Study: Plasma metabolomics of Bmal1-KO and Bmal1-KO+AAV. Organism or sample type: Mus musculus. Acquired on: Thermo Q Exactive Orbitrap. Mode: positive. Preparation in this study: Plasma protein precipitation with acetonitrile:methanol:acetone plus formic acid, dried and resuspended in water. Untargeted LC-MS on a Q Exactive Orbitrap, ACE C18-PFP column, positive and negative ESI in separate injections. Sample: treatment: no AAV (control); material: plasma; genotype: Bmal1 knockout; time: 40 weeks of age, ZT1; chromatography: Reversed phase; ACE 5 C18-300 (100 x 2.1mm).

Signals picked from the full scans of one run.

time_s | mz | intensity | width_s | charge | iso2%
609 | 81.521 | 3.4e5 | 6 | - | -
609 | 143.064 | 2.1e5 | 3 | - | -
609 | 141.127 | 2.0e5 | 10 | 1 | -
610 | 279.157 | 2.1e5 | 5 | 1 | -
610 | 77.039 | 1.3e5 | 2 | - | -
610 | 121.065 | 3.0e5 | 4 | - | -
610 | 245.043 | 2.6e5 | 2 | 2 | -
610 | 223.049 | 2.1e5 | 2 | 2 | -
610 | 882.333 | 1.2e5 | 2 | 1 | -
610 | 910.330 | 1.1e5 | 2 | 1 | -
611 | 162.031 | 9.6e5 | 3 | 2 | -
611 | 248.052 | 6.5e5 | 2 | 1 | -
611 | 585.240 | 5.5e5 | 2 | 1 | 8
611 | 327.191 | 3.5e5 | 3 | - | -
611 | 107.049 | 3.0e5 | 3 | 1 | -
611 | 91.054 | 2.7e5 | 3 | 1 | -
611 | 118.065 | 2.5e5 | 3 | - | -
611 | 563.258 | 1.6e5 | 2 | 1 | -
611 | 153.026 | 7.1e5 | 3 | 2 | -
611 | 162.054 | 5.2e5 | 2 | 1 | -
611 | 164.069 | 2.0e5 | 3 | 2 | -
611 | 140.036 | 1.8e5 | 3 | - | -
611 | 197.117 | 1.2e5 | 4 | - | -
611 | 252.156 | 1.1e5 | 3 | - | -
611 | 607.222 | 9.4e5 | 2 | 1 | 7
611 | 151.544 | 3.2e5 | 3 | 2 | -
611 | 326.096 | 3.2e5 | 3 | 1 | -
611 | 152.560 | 3.2e5 | 3 | 2 | -
611 | 629.204 | 2.7e5 | 2 | 1 | -
611 | 199.132 | 2.4e5 | 7 | - | -
611 | 208.059 | 1.7e5 | 2 | - | -
611 | 212.165 | 1.5e5 | 2 | - | -
611 | 230.174 | 1.3e5 | 3 | - | -
611 | 201.055 | 1.2e5 | 2 | - | -
611 | 173.539 | 9.8e5 | 3 | 2 | -
611 | 82.537 | 4.8e5 | 1 | - | -
611 | 81.521 | 2.8e5 | 1 | - | -
611 | 310.200 | 1.4e5 | 2 | - | -
612 | 81.521 | 3.3e5 | 4 | - | -
612 | 216.196 | 1.3e5 | 3 | - | -
613 | 155.106 | 6.3e5 | 4 | - | -
613 | 265.081 | 6.1e5 | 3 | 1 | -
613 | 247.070 | 1.6e5 | 3 | 1 | -
613 | 139.111 | 4.1e5 | 228 | - | -
613 | 221.091 | 4.1e5 | 3 | 1 | -
613 | 169.122 | 3.7e5 | 8 | 1 | -
613 | 209.115 | 3.2e5 | 2 | 1 | -
613 | 203.081 | 3.2e5 | 3 | 1 | -
613 | 151.111 | 2.2e5 | 44 | - | -
613 | 123.117 | 2.0e5 | 16 | 1 | -
613 | 213.148 | 1.2e5 | 3 | - | -
613 | 235.094 | 1.1e5 | 3 | 1 | -
613 | 187.132 | 4.3e5 | 3 | 1 | -
613 | 195.101 | 1.8e5 | 3 | 1 | -
613 | 157.122 | 5.3e5 | 5 | 1 | -
613 | 213.112 | 4.0e5 | 3 | 1 | -
614 | 202.143 | 5.0e5 | 3 | 1 | -
614 | 156.138 | 1.2e5 | 3 | - | -
614 | 87.044 | 1.1e5 | 83 | - | -
615 | 82.538 | 6.1e5 | 82 | - | -
616 | 195.137 | 2.3e5 | 3 | 1 | -
617 | 135.117 | 1.1e5 | 4 | - | -
617 | 81.521 | 3.3e5 | 5 | - | -
620 | 88.076 | 3.5e5 | 82 | - | -
621 | 156.042 | 4.3e5 | 80 | - | -
622 | 81.521 | 3.3e5 | 3 | - | -
622 | 191.164 | 3.5e5 | 3 | 1 | -
622 | 213.146 | 2.5e5 | 3 | 1 | -
623 | 123.040 | 1.1e5 | 83 | - | -
624 | 171.138 | 8.0e5 | 4 | 1 | -
624 | 193.120 | 1.6e5 | 4 | - | -
627 | 81.521 | 3.5e5 | 5 | - | -
629 | 81.521 | 3.3e5 | 3 | - | -
630 | 288.216 | 5.2e5 | 3 | 1 | -
632 | 202.143 | 2.6e5 | 3 | 1 | -
632 | 193.120 | 1.2e5 | 4 | - | -
633 | 237.147 | 1.1e5 | 6 | 1 | -
635 | 213.112 | 1.6e5 | 3 | 1 | -
636 | 81.521 | 3.4e5 | 3 | - | -
636 | 217.143 | 3.2e5 | 3 | 1 | -
636 | 199.132 | 1.9e5 | 4 | 1 | -
637 | 81.521 | 3.3e5 | 2 | - | -
638 | 229.143 | 2.2e5 | 4 | 1 | -
638 | 211.132 | 1.0e5 | 12 | 1 | -
639 | 299.109 | 6.9e5 | 3 | 1 | -
639 | 123.080 | 3.1e5 | 5 | - | -
639 | 203.091 | 1.9e5 | 3 | 1 | -
639 | 322.185 | 1.4e5 | 3 | 1 | -
639 | 277.127 | 5.0e5 | 3 | 1 | -
640 | 143.997 | 1.3e5 | 81 | - | -
640 | 248.167 | 3.9e5 | 3 | 1 | 5
640 | 213.148 | 2.8e5 | 3 | 1 | -
640 | 167.143 | 1.1e5 | 6 | 1 | -
640 | 227.200 | 1.3e5 | 3 | 1 | -
640 | 267.193 | 1.1e5 | 3 | 1 | -
641 | 155.106 | 6.5e5 | 5 | 1 | -
641 | 215.164 | 1.1e5 | 5 | - | -
642 | 244.190 | 8.9e5 | 3 | 1 | -
642 | 226.180 | 6.7e5 | 3 | 1 | -
642 | 266.172 | 2.4e5 | 3 | 1 | -
642 | 81.521 | 3.5e5 | 3 | - | -
643 | 130.065 | 3.6e5 | 3 | 1 | -
644 | 81.521 | 3.0e5 | 1 | - | -
644 | 223.169 | 1.8e5 | 3 | 1 | -
645 | 81.521 | 3.2e5 | 3 | - | -
646 | 373.273 | 1.3e5 | 3 | 1 | -
647 | 149.059 | 1.3e5 | 4 | 1 | -
648 | 227.164 | 2.2e5 | 3 | 1 | -
650 | 237.086 | 1.6e5 | 3 | 1 | -
651 | 81.521 | 3.5e5 | 4 | - | -
652 | 167.070 | 5.0e5 | 3 | 1 | -
652 | 199.180 | 1.2e5 | 3 | 1 | -
653 | 81.521 | 3.6e5 | 4 | - | -
654 | 130.050 | 2.5e5 | 3 | - | -
654 | 201.148 | 4.0e5 | 3 | 1 | -
655 | 224.127 | 2.7e5 | 3 | 1 | -
656 | 211.096 | 1.9e5 | 3 | 1 | -
657 | 268.224 | 1.3e5 | 3 | 1 | -
658 | 109.065 | 1.1e5 | 5 | - | -
659 | 228.159 | 1.4e5 | 3 | 1 | -
659 | 777.692 | 1.1e5 | 3 | 1 | -
659 | 327.140 | 1.0e5 | 3 | 1 | -
659 | 81.521 | 3.5e5 | 3 | - | -
659 | 94.546 | 1.5e5 | 83 | - | -
659 | 202.216 | 2.6e5 | 3 | 1 | -
660 | 199.132 | 1.4e5 | 9 | 1 | -
661 | 201.148 | 1.5e5 | 3 | 1 | -
662 | 209.117 | 1.4e5 | 4 | 1 | -
663 | 81.521 | 3.5e5 | 3 | - | -
663 | 135.101 | 1.5e5 | 300 | - | -
663 | 147.068 | 1.3e5 | 3 | - | -
663 | 112.076 | 5.2e5 | 2 | 1 | -
663 | 86.097 | 3.9e5 | 3 | 1 | -
663 | 126.555 | 1.8e5 | 3 | - | -
663 | 276.117 | 1.7e5 | 3 | 1 | -
664 | 254.135 | 3.9e5 | 2 | 1 | -
664 | 158.081 | 3.6e5 | 2 | 1 | -
664 | 135.560 | 2.3e5 | 3 | - | -
664 | 392.287 | 1.1e5 | 7 | 1 | -
664 | 373.273 | 1.0e5 | 2 | 1 | -
665 | 169.122 | 3.3e5 | 5 | 1 | -
666 | 261.109 | 1.6e5 | 4 | 1 | -
666 | 331.247 | 3.5e5 | 3 | 1 | -
666 | 295.226 | 2.9e5 | 3 | 1 | -
666 | 353.229 | 1.2e5 | 3 | 1 | -
668 | 512.334 | 4.4e5 | 3 | 1 | 6
668 | 231.159 | 4.4e5 | 3 | 1 | -
668 | 346.167 | 3.0e5 | 3 | 1 | -
668 | 104.107 | 2.9e5 | 3 | 1 | -
668 | 167.143 | 1.3e5 | 5 | 1 | -
669 | 122.547 | 4.9e5 | 22 | - | -
669 | 81.521 | 3.4e5 | 3 | - | -
670 | 213.148 | 2.4e5 | 6 | - | -
670 | 81.521 | 3.2e5 | 2 | - | -
670 | 235.130 | 1.2e5 | 4 | 1 | -
671 | 274.183 | 1.2e5 | 3 | 1 | 26
672 | 163.075 | 1.4e5 | 5 | 1 | -
673 | 261.109 | 3.4e5 | 3 | 1 | -
673 | 239.127 | 1.5e5 | 4 | - | -
673 | 331.247 | 6.1e5 | 3 | 1 | 3
674 | 155.143 | 1.6e5 | 12 | - | -
674 | 353.229 | 1.5e5 | 3 | 1 | -
674 | 313.236 | 1.5e5 | 3 | - | -
674 | 279.231 | 1.3e5 | 4 | 1 | -
674 | 295.226 | 1.3e5 | 3 | 1 | -
674 | 243.159 | 1.6e5 | 3 | 1 | -
674 | 263.160 | 1.1e5 | 3 | - | -
674 | 197.164 | 2.9e5 | 3 | 1 | -
674 | 181.158 | 1.3e5 | 3 | 1 | -
675 | 111.020 | 6.3e5 | 12 | - | -
675 | 81.521 | 3.5e5 | 3 | - | -
675 | 185.153 | 7.8e5 | 3 | 1 | -
675 | 192.138 | 5.4e5 | 3 | 1 | -
675 | 207.135 | 2.1e5 | 3 | 1 | -
675 | 327.140 | 1.7e5 | 3 | 1 | -
676 | 235.168 | 2.0e5 | 8 | 1 | -
676 | 195.174 | 1.9e5 | 3 | 1 | -
676 | 177.163 | 1.3e5 | 3 | 1 | -
678 | 181.086 | 4.7e5 | 3 | 1 | -
678 | 426.320 | 2.9e5 | 3 | 1 | -
678 | 274.183 | 5.5e5 | 3 | 1 | 5
678 | 373.273 | 3.2e5 | 3 | 1 | -
678 | 253.081 | 2.3e5 | 3 | 1 | -
678 | 209.092 | 1.8e5 | 3 | 1 | -
678 | 355.262 | 1.7e5 | 3 | 1 | -
678 | 81.521 | 3.6e5 | 3 | - | -
678 | 135.080 | 1.4e5 | 4 | - | -
680 | 81.521 | 3.6e5 | 3 | - | -
680 | 134.045 | 2.0e5 | 3 | - | -
681 | 223.132 | 1.2e5 | 3 | - | -
681 | 185.190 | 1.1e5 | 3 | - | -
682 | 203.200 | 2.1e5 | 3 | 1 | -
682 | 272.185 | 1.0e5 | 4 | 1 | -
683 | 183.138 | 2.0e5 | 11 | 1 | -
683 | 285.169 | 1.3e5 | 3 | 1 | -
687 | 228.159 | 2.9e5 | 3 | 1 | -
687 | 237.146 | 2.6e5 | 3 | 1 | -
687 | 201.184 | 3.2e5 | 4 | 1 | -
687 | 134.045 | 1.7e5 | 3 | - | -
688 | 153.127 | 3.5e5 | 5 | 1 | -
